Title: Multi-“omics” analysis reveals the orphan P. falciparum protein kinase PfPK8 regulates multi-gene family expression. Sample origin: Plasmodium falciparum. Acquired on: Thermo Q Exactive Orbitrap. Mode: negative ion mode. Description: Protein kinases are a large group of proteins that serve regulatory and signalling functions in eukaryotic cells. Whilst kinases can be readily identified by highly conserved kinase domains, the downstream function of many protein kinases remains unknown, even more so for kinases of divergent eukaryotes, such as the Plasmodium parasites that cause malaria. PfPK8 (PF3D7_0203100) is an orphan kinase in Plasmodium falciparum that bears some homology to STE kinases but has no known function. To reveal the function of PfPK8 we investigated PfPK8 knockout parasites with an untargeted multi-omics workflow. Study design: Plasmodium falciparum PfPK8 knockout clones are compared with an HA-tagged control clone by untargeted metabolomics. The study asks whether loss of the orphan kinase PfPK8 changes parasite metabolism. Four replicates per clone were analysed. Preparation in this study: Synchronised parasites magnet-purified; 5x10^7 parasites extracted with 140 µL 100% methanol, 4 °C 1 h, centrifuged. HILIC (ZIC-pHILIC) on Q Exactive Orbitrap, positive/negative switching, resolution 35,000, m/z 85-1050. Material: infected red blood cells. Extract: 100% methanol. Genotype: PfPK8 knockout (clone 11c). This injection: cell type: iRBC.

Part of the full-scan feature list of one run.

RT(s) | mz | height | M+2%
260 | 314.242 | 9.7e4 | -
260 | 183.103 | 8.7e4 | -
260 | 336.327 | 8.6e4 | -
260 | 601.325 | 8.0e4 | -
260 | 644.599 | 7.8e4 | -
260 | 280.265 | 4.6e5 | -
260 | 283.296 | 2.1e5 | -
260 | 758.573 | 1.0e5 | -
260 | 225.113 | 5.0e4 | -
261 | 241.144 | 2.7e5 | -
261 | 91.022 | 2.6e5 | -
261 | 780.538 | 2.0e5 | -
261 | 301.166 | 2.0e5 | -
261 | 598.308 | 1.4e5 | -
261 | 281.264 | 1.3e5 | -
261 | 229.181 | 1.1e5 | -
261 | 395.244 | 1.1e5 | -
261 | 401.291 | 9.2e4 | -
261 | 729.528 | 9.1e4 | -
261 | 735.530 | 8.1e4 | -
262 | 357.301 | 2.2e5 | -
262 | 89.024 | 2.0e5 | -
262 | 117.056 | 1.8e5 | -
262 | 179.056 | 1.7e5 | -
262 | 282.280 | 1.0e5 | -
262 | 231.160 | 8.7e4 | -
262 | 875.684 | 8.0e4 | -
263 | 177.092 | 3.2e5 | -
263 | 273.170 | 1.3e5 | -
263 | 170.113 | 9.7e4 | -
263 | 296.259 | 9.3e4 | -
263 | 769.562 | 7.7e4 | -
263 | 223.040 | 5.3e4 | -
264 | 571.289 | 2.7e5 | -
264 | 88.286 | 6.3e4 | -
265 | 239.140 | 8.8e4 | -
265 | 103.040 | 7.4e4 | -
265 | 227.140 | 5.7e4 | -
266 | 112.994 | 2.1e5 | -
266 | 164.072 | 8.2e4 | -
266 | 116.959 | 5.5e4 | -
267 | 763.563 | 4.4e5 | -
267 | 208.061 | 3.1e5 | -
267 | 173.118 | 1.9e5 | -
267 | 285.134 | 1.4e5 | -
267 | 155.108 | 9.0e4 | -
268 | 243.124 | 4.0e5 | -
268 | 254.249 | 1.1e5 | -
268 | 341.233 | 8.9e4 | -
268 | 874.676 | 7.8e4 | -
268 | 311.235 | 7.6e4 | -
269 | 224.093 | 1.6e5 | -
269 | 215.165 | 1.4e5 | -
269 | 125.097 | 1.1e5 | -
270 | 112.977 | 2.4e5 | -
270 | 211.098 | 1.4e5 | -
270 | 311.140 | 1.1e5 | -
270 | 217.144 | 8.4e4 | -
270 | 94.291 | 6.8e4 | -
270 | 94.067 | 6.3e4 | -
271 | 149.108 | 2.3e5 | -
271 | 187.007 | 1.4e5 | -
271 | 837.544 | 1.1e5 | -
271 | 526.294 | 9.6e4 | -
271 | 112.972 | 7.6e4 | -
271 | 114.990 | 6.8e4 | -
272 | 227.129 | 2.4e5 | -
273 | 141.092 | 6.3e4 | -
273 | 163.076 | 2.6e5 | -
274 | 255.204 | 2.2e5 | -
274 | 283.231 | 2.0e5 | -
274 | 259.155 | 1.0e5 | -
274 | 271.118 | 9.9e4 | -
274 | 464.096 | 5.7e4 | -
274 | 225.113 | 5.2e4 | -
275 | 392.761 | 1.2e5 | -
275 | 121.041 | 8.4e4 | -
275 | 94.291 | 7.3e4 | -
276 | 379.753 | 9.9e4 | -
276 | 439.257 | 6.6e4 | -
276 | 636.493 | 5.9e4 | -
276 | 860.537 | 5.9e4 | -
276 | 137.940 | 5.8e4 | -
277 | 229.108 | 4.2e5 | -
277 | 835.600 | 1.6e5 | -
277 | 110.008 | 7.8e4 | -
277 | 277.156 | 6.9e4 | -
277 | 255.124 | 6.5e4 | -
277 | 153.092 | 6.5e4 | -
278 | 142.100 | 4.1e5 | -
278 | 500.278 | 1.7e5 | -
278 | 284.114 | 6.8e4 | -
278 | 120.067 | 5.7e4 | -
278 | 833.577 | 5.7e4 | -
278 | 103.015 | 5.0e4 | -
279 | 476.278 | 2.6e5 | -
279 | 584.356 | 2.6e5 | -
279 | 386.237 | 1.7e5 | -
279 | 201.150 | 1.3e5 | -
279 | 271.167 | 1.2e5 | -
